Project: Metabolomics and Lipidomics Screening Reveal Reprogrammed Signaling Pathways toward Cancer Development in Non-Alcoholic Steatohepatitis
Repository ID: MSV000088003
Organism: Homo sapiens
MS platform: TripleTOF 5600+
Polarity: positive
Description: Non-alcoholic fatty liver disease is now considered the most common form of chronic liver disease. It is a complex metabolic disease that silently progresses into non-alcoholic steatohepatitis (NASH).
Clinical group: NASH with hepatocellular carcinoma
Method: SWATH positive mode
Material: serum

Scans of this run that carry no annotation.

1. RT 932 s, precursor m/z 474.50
MINOR [0-8%]:
147.065; 184.073; 385.310; 429.090; 431.310; 446.118; 448.313; 466.320; 469.153; 471.259
INTERMEDIATE [8-33%]:
341.019; 445.121; 447.309; 464.283; 465.314; 467.138
DOMINANT [33-100%]:
429.301; 430.305

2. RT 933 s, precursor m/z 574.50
INTERMEDIATE [8-33%]:
311.260; 482.289; 483.292; 500.304; 501.303; 517.330; 541.224; 551.189; 552.208; 553.265; 560.197; 564.355; 570.171
DOMINANT [33-100%]:
464.279; 465.282; 567.162; 568.160; 569.184

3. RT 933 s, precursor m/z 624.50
INTERMEDIATE [8-33%]:
221.081; 281.053; 356.073; 357.070; 520.245; 538.267; 601.290; 603.331; 613.179; 617.173; 617.469; 621.214
DOMINANT [33-100%]:
355.069; 610.182; 611.184; 612.183; 616.163; 616.462

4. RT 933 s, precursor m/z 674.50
INTERMEDIATE [8-33%]:
430.092; 579.174; 637.147; 653.324; 659.350; 662.285; 669.343
DOMINANT [33-100%]:
355.067; 429.097; 558.227; 651.380; 652.322; 657.377; 659.271; 660.268; 666.385; 669.188; 671.294

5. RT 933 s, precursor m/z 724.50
DOMINANT [33-100%]:
184.074; 313.154; 358.291; 595.193; 697.231; 701.244; 701.572; 703.380; 705.103; 708.425; 709.314; 711.355; 713.285; 714.284; 715.275; 715.356; 716.436; 717.241

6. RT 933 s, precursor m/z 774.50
INTERMEDIATE [8-33%]:
393.282; 413.332; 415.221; 416.217; 730.308; 758.232; 759.231; 759.388; 760.215; 760.375; 763.404; 765.357; 766.363; 770.298
DOMINANT [33-100%]:
414.214; 729.304; 764.343; 769.299

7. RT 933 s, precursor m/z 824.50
DOMINANT [33-100%]:
355.066; 414.212; 425.136; 729.077; 729.246; 801.007; 801.373; 803.425; 803.967; 804.438; 806.433; 807.324; 808.438; 811.476; 813.430; 814.513; 818.288; 819.484

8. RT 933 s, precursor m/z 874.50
DOMINANT [33-100%]:
790.317; 850.668; 851.467; 852.487; 853.444; 855.110; 855.412; 857.289; 857.529; 858.284; 858.953; 859.524; 860.914; 861.478; 861.709; 863.429; 870.507; 872.314

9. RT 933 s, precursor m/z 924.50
DOMINANT [33-100%]:
270.149; 429.298; 636.411; 692.376; 696.373; 708.351; 712.339; 740.341; 840.242; 901.496; 902.551; 905.479; 906.262; 907.282; 913.432; 914.282; 920.270; 921.532

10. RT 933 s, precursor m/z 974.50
DOMINANT [33-100%]:
416.220; 585.178; 809.286; 846.232; 912.231; 918.174; 936.185; 957.357; 960.456; 962.001; 962.385; 967.611; 967.720; 970.477; 970.619; 971.074; 971.474; 972.642

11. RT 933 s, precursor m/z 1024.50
DOMINANT [33-100%]:
248.133; 416.210; 542.229; 585.178; 702.331; 740.300; 1001.609; 1005.592; 1007.337; 1007.460; 1009.533; 1009.793; 1010.093; 1010.805; 1012.425; 1014.530; 1017.190; 1018.408

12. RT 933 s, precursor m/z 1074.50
DOMINANT [33-100%]:
288.156; 416.211; 702.343; 1052.135; 1052.786; 1053.373; 1054.665; 1055.032; 1056.510; 1060.292; 1062.478; 1064.545; 1067.087; 1067.597; 1068.404; 1068.846; 1070.016; 1070.329

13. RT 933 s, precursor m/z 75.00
MINOR [0-8%]:
51.023; 53.037; 55.053; 58.065; 60.049; 60.079; 61.039; 65.037; 71.063; 72.046
INTERMEDIATE [8-33%]:
53.002; 56.049; 61.026; 67.056; 69.044; 70.063; 72.079
DOMINANT [33-100%]:
59.049

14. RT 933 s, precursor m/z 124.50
MINOR [0-8%]:
79.054
INTERMEDIATE [8-33%]:
55.055; 59.050; 59.073; 65.039; 72.082; 73.066; 91.055; 93.059; 107.077; 108.082; 114.095; 119.091; 121.031; 121.079; 122.096
DOMINANT [33-100%]:
58.066; 118.088

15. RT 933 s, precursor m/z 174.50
INTERMEDIATE [8-33%]:
65.040; 77.039; 91.057; 93.066; 105.071; 107.051; 114.961; 120.079; 128.060; 133.065; 135.101; 150.022; 163.038; 167.079; 171.150
DOMINANT [33-100%]:
135.043; 149.024; 158.152

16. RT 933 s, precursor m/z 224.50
INTERMEDIATE [8-33%]:
91.055; 93.069; 119.084; 129.070; 159.066; 175.149; 177.054; 206.162; 207.158; 214.095; 217.109; 219.176; 222.115
DOMINANT [33-100%]:
149.024; 165.059; 205.159; 214.254; 220.182

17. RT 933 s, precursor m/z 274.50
MINOR [0-8%]:
57.069; 71.084; 121.027; 144.173; 201.044; 205.086; 255.188; 256.225; 270.277
INTERMEDIATE [8-33%]:
150.026; 257.302
DOMINANT [33-100%]:
149.022; 256.299

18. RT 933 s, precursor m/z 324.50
INTERMEDIATE [8-33%]:
115.110; 173.154; 261.216; 277.218; 293.194; 295.225; 297.143; 297.243; 301.146; 308.254; 313.334; 314.341; 317.118; 322.316
DOMINANT [33-100%]:
59.049; 279.233; 307.251; 312.326

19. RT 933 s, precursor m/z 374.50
MINOR [0-8%]:
105.069; 149.024; 197.190; 209.128; 292.202; 293.191; 300.226; 303.190; 351.190; 360.299
INTERMEDIATE [8-33%]:
85.029; 268.264; 299.223; 302.187; 353.208; 370.295
DOMINANT [33-100%]:
358.294; 359.299

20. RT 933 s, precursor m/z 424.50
MINOR [0-8%]:
193.103; 267.124; 385.311; 391.281; 411.289; 412.305; 413.256; 414.317; 417.208
INTERMEDIATE [8-33%]:
257.073; 376.263; 377.262; 409.168; 409.274; 416.219; 421.320
DOMINANT [33-100%]:
414.217; 415.219

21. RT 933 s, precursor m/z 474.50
MINOR [0-8%]:
221.086; 385.314; 430.091; 431.307; 447.119; 451.188; 464.280; 466.324; 468.311; 469.147
INTERMEDIATE [8-33%]:
341.019; 429.086; 445.121; 447.310; 465.318; 467.136
DOMINANT [33-100%]:
429.299; 430.305

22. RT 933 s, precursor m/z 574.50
INTERMEDIATE [8-33%]:
465.283; 482.295; 499.317; 500.299; 517.333; 551.190; 553.272; 555.253; 560.206; 561.204; 569.268; 570.152; 570.203; 571.313
DOMINANT [33-100%]:
464.282; 567.161; 568.162; 569.196

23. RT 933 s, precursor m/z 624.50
INTERMEDIATE [8-33%]:
221.083; 356.074; 357.072; 520.247; 603.318; 606.354; 613.190; 613.325; 614.185; 616.176; 617.461; 621.217; 622.158
DOMINANT [33-100%]:
355.071; 610.186; 611.184; 612.181; 616.467

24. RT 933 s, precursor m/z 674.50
INTERMEDIATE [8-33%]:
341.022; 355.070; 429.085; 558.197; 651.365; 653.130; 653.328; 654.390; 655.293; 657.325; 658.320; 658.413; 665.444; 667.246; 669.240
DOMINANT [33-100%]:
652.327; 659.269; 660.271

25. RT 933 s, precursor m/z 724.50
DOMINANT [33-100%]:
457.196; 594.193; 697.227; 698.230; 701.559; 702.404; 705.343; 705.416; 706.118; 709.301; 711.335; 712.339; 713.086; 713.301; 716.308; 717.357; 719.364; 722.420

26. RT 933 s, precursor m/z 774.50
INTERMEDIATE [8-33%]:
376.260; 398.239; 415.218; 416.211; 730.314; 752.418; 758.224; 759.213; 760.216; 761.216; 763.405; 765.359; 768.371; 771.539
DOMINANT [33-100%]:
414.214; 729.312; 764.356; 769.307

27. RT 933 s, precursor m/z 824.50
DOMINANT [33-100%]:
414.222; 425.133; 676.431; 800.951; 801.414; 802.979; 805.332; 805.399; 806.393; 806.521; 808.492; 811.379; 812.396; 813.425; 815.489; 817.396; 818.431; 820.441

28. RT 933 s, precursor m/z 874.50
DOMINANT [33-100%]:
338.677; 429.298; 585.173; 600.462; 676.397; 721.478; 854.189; 855.052; 856.237; 856.547; 857.380; 858.941; 860.471; 861.535; 863.406; 866.051; 868.513; 874.508

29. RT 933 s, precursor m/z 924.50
DOMINANT [33-100%]:
706.356; 712.354; 801.459; 879.919; 897.429; 901.500; 903.541; 904.028; 904.475; 905.423; 907.276; 908.465; 908.859; 910.257; 910.497; 913.714; 915.207; 917.508

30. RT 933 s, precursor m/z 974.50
DOMINANT [33-100%]:
416.213; 503.269; 585.174; 702.338; 796.394; 860.201; 952.259; 953.448; 954.173; 959.616; 961.568; 965.126; 966.352; 968.151; 970.221; 970.579; 972.251; 972.570

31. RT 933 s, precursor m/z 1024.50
DOMINANT [33-100%]:
288.158; 416.213; 585.170; 740.317; 1001.626; 1005.522; 1007.481; 1008.511; 1009.697; 1009.875; 1010.521; 1011.543; 1012.104; 1012.409; 1018.136; 1019.485; 1020.750; 1021.384

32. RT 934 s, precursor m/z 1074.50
DOMINANT [33-100%]:
416.217; 417.220; 503.282; 645.333; 990.146; 1050.523; 1052.590; 1053.355; 1053.601; 1054.166; 1060.711; 1061.777; 1066.059; 1067.241; 1068.423; 1069.771; 1070.932; 1071.462

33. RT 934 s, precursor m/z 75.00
MINOR [0-8%]:
50.017; 51.024; 56.965; 60.050; 65.037; 70.045; 72.040; 73.062
INTERMEDIATE [8-33%]:
53.002; 53.039; 60.080; 61.031; 69.043; 70.065; 72.079
DOMINANT [33-100%]:
59.050

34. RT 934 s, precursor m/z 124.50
MINOR [0-8%]:
57.071; 108.076; 109.067
INTERMEDIATE [8-33%]:
55.053; 59.048; 59.071; 65.038; 72.079; 73.063; 77.038; 91.051; 93.053; 114.086; 119.087; 121.030; 122.097
DOMINANT [33-100%]:
58.065; 118.086

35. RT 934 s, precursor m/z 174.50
INTERMEDIATE [8-33%]:
65.038; 77.039; 81.071; 91.054; 105.071; 107.086; 149.115; 158.095; 159.157; 162.123; 163.040; 163.131; 170.096
DOMINANT [33-100%]:
73.064; 135.047; 135.104; 149.025; 158.156

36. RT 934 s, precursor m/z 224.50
INTERMEDIATE [8-33%]:
91.054; 93.069; 129.066; 133.100; 141.000; 145.103; 147.114; 159.065; 165.055; 177.124; 207.167; 209.160; 217.108; 219.174
DOMINANT [33-100%]:
149.022; 205.157; 214.251; 220.183

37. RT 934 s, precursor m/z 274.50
MINOR [0-8%]:
57.070; 71.086; 112.896; 121.028; 144.174; 151.030; 175.117; 201.047; 205.084; 261.225; 270.280
INTERMEDIATE [8-33%]:
150.028; 257.304
DOMINANT [33-100%]:
149.024; 256.300

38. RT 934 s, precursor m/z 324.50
INTERMEDIATE [8-33%]:
95.086; 98.984; 112.896; 115.110; 159.107; 173.156; 175.129; 277.212; 280.233; 295.228; 297.238; 308.256; 313.330; 314.340
DOMINANT [33-100%]:
59.049; 279.234; 307.248; 312.326

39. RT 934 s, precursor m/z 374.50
MINOR [0-8%]:
105.071; 149.024; 197.190; 209.129; 268.265; 292.206; 293.187; 300.226; 351.191; 360.300; 371.310
INTERMEDIATE [8-33%]:
85.029; 299.224; 302.187; 353.207; 370.294
DOMINANT [33-100%]:
358.297; 359.300

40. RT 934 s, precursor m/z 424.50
MINOR [0-8%]:
267.121; 373.276; 409.281; 413.311; 415.310; 417.253
INTERMEDIATE [8-33%]:
185.118; 377.261; 387.181; 391.278; 409.166; 412.302; 416.216; 421.319
DOMINANT [33-100%]:
257.073; 376.259; 414.214; 415.221

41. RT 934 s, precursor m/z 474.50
MINOR [0-8%]:
184.072; 385.309; 429.086; 431.309; 446.127; 447.114; 468.136; 472.161
INTERMEDIATE [8-33%]:
341.014; 430.303; 445.117; 447.312; 464.279; 465.312; 467.139; 468.307; 469.311
DOMINANT [33-100%]:
429.300

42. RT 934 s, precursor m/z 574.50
INTERMEDIATE [8-33%]:
311.259; 482.293; 517.326; 551.193; 552.183; 553.273; 556.280; 560.199; 564.363; 566.250; 569.157; 569.199; 570.189; 571.253
DOMINANT [33-100%]:
464.283; 465.284; 567.166; 568.163

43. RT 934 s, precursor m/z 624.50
INTERMEDIATE [8-33%]:
221.086; 281.054; 356.070; 520.255; 601.299; 603.321; 613.184; 617.173; 617.465; 618.186; 621.213; 622.147
DOMINANT [33-100%]:
355.072; 610.189; 611.187; 612.187; 616.174; 616.463

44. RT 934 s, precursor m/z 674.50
INTERMEDIATE [8-33%]:
355.068; 429.092; 556.214; 621.228; 651.186; 651.314; 651.388; 653.329; 654.383; 656.140; 660.114; 661.282; 661.364; 663.286; 666.353
DOMINANT [33-100%]:
652.353; 659.272; 660.275

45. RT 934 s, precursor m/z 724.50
DOMINANT [33-100%]:
184.073; 338.688; 358.294; 594.178; 595.180; 697.219; 698.231; 700.242; 701.363; 701.550; 702.352; 702.409; 708.377; 709.322; 712.457; 717.215; 717.363; 724.501

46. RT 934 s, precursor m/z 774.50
INTERMEDIATE [8-33%]:
398.243; 415.218; 416.215; 727.044; 730.316; 751.475; 758.210; 758.444; 759.222; 763.152; 766.375; 770.298
DOMINANT [33-100%]:
414.218; 729.308; 763.389; 764.348; 765.349; 769.299

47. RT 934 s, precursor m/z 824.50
DOMINANT [33-100%]:
414.215; 425.137; 467.141; 770.476; 801.467; 803.451; 804.421; 805.383; 806.845; 810.391; 811.432; 813.456; 816.536; 818.431; 819.502; 820.415; 821.436; 824.498

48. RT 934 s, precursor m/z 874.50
DOMINANT [33-100%]:
416.218; 569.201; 613.432; 850.672; 850.748; 853.353; 854.450; 855.093; 855.515; 860.576; 860.957; 862.477; 863.532; 863.958; 865.552; 866.528; 868.484; 872.501

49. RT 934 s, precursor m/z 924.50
DOMINANT [33-100%]:
447.297; 569.207; 692.379; 694.371; 700.395; 826.259; 898.911; 906.264; 907.271; 909.500; 910.170; 911.436; 912.536; 912.892; 918.007; 921.546; 922.010; 922.499

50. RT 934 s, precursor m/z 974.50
DOMINANT [33-100%]:
120.077; 416.213; 585.174; 694.378; 842.252; 860.216; 920.168; 951.390; 960.525; 962.989; 964.654; 965.531; 967.313; 968.245; 968.581; 970.494; 971.398; 971.620

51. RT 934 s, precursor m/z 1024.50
DOMINANT [33-100%]:
416.219; 585.166; 1003.550; 1003.865; 1004.445; 1006.305; 1006.580; 1007.545; 1009.552; 1015.570; 1016.972; 1017.563; 1018.477; 1018.718; 1019.214; 1020.495; 1020.748; 1021.459

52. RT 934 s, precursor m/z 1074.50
DOMINANT [33-100%]:
416.221; 702.335; 1050.963; 1052.467; 1052.625; 1053.533; 1054.557; 1055.398; 1055.516; 1056.822; 1057.281; 1063.585; 1064.248; 1064.518; 1070.464; 1072.457; 1072.740; 1072.871

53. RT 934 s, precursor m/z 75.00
MINOR [0-8%]:
50.014; 51.023; 55.055; 57.034; 58.028; 58.064; 60.050; 60.081; 65.037; 70.063; 72.044
INTERMEDIATE [8-33%]:
53.003; 53.039; 61.039; 72.082
DOMINANT [33-100%]:
59.050; 69.045

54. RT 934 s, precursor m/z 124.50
INTERMEDIATE [8-33%]:
55.055; 57.033; 59.073; 65.039; 67.055; 72.083; 77.039; 79.054; 83.052; 91.055; 100.074; 108.082; 121.028; 122.092
DOMINANT [33-100%]:
58.066; 59.050; 73.065; 118.086

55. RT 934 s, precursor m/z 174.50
INTERMEDIATE [8-33%]:
89.060; 93.055; 102.092; 105.068; 115.052; 121.094; 135.106; 152.144; 153.095; 158.105; 163.040; 163.127; 170.100
DOMINANT [33-100%]:
73.064; 135.047; 149.024; 151.097; 158.155

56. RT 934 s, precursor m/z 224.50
INTERMEDIATE [8-33%]:
91.053; 119.048; 159.063; 173.079; 175.144; 177.054; 177.130; 203.144; 206.159; 215.257; 217.106; 219.172; 220.183; 222.113
DOMINANT [33-100%]:
149.022; 165.053; 205.157; 214.251

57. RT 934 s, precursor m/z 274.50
MINOR [0-8%]:
57.069; 71.084; 121.028; 144.173; 201.045; 205.083; 263.238; 270.278
INTERMEDIATE [8-33%]:
150.026; 257.304
DOMINANT [33-100%]:
149.023; 256.300

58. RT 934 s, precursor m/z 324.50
INTERMEDIATE [8-33%]:
112.895; 115.114; 133.100; 277.214; 280.234; 295.226; 297.238; 304.287; 308.252; 313.326; 314.338; 317.112; 322.311
DOMINANT [33-100%]:
59.050; 173.154; 279.230; 307.247; 312.327

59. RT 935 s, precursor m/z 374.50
MINOR [0-8%]:
57.070; 209.126; 275.173; 292.200; 351.191; 354.212; 360.300; 371.307
INTERMEDIATE [8-33%]:
85.029; 149.022; 268.261; 293.186; 299.221; 302.186; 353.207; 359.297; 370.294
DOMINANT [33-100%]:
358.294

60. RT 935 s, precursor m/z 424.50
MINOR [0-8%]:
258.074; 269.201; 295.103; 373.264; 410.174; 411.282; 417.262
INTERMEDIATE [8-33%]:
377.259; 409.161; 409.279; 412.303; 413.304; 416.214; 421.313
DOMINANT [33-100%]:
257.072; 376.257; 414.216; 415.216
